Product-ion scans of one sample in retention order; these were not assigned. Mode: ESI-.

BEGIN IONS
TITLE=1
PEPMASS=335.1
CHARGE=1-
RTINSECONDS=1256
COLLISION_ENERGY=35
174.0 61
173.0 999
END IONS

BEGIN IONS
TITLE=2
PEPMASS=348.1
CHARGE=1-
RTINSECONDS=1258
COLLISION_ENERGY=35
305.0 55
304.0 999
290.8 275
207.1 975
END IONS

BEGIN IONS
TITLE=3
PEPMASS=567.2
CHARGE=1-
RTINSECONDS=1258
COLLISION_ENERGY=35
520.8 999
520.1 230
359.0 141
347.9 115
END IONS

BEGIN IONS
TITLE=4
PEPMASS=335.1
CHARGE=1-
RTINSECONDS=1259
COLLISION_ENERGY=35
275.1 44
174.1 60
173.0 999
END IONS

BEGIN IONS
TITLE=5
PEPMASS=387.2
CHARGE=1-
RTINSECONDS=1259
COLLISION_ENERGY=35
371.2 56
369.1 290
367.7 56
355.3 50
351.1 66
348.0 249
343.8 195
342.3 132
340.8 360
328.9 143
328.1 56
318.2 91
276.9 56
267.3 45
266.1 50
265.3 60
249.1 47
248.0 218
224.9 130
224.1 372
223.0 348
208.0 87
207.0 999
206.1 180
205.3 57
179.0 76
164.1 81
163.1 840
161.2 55
131.0 43
112.8 45
END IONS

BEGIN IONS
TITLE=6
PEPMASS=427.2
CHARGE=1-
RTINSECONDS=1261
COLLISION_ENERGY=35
382.1 165
381.1 999
END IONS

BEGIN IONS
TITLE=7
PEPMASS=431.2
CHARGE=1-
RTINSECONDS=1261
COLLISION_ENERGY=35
386.0 254
385.0 999
364.0 51
363.0 169
347.8 187
225.0 259
224.3 58
180.0 65
178.9 472
143.0 49
END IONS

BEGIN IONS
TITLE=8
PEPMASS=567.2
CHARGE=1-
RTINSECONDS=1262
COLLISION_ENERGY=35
522.1 65
520.9 999
520.2 347
499.0 77
359.0 102
347.9 343
304.1 95
207.1 97
END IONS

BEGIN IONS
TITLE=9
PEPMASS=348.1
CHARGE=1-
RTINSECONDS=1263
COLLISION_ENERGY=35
305.1 48
304.0 999
290.8 265
207.0 964
END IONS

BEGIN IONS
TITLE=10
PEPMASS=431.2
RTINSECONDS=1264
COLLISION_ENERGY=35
413.0 58
386.0 224
385.0 999
363.2 111
347.7 173
303.9 57
224.9 198
207.1 65
178.9 486
END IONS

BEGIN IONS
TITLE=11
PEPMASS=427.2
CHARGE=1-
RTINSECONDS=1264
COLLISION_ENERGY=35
382.2 171
381.1 999
END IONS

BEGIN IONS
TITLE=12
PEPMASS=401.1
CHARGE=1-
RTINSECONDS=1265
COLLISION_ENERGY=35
355.1 999
341.0 101
333.9 70
332.9 119
240.1 41
239.2 387
220.9 128
END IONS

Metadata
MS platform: Thermo Scientific LTQ FT
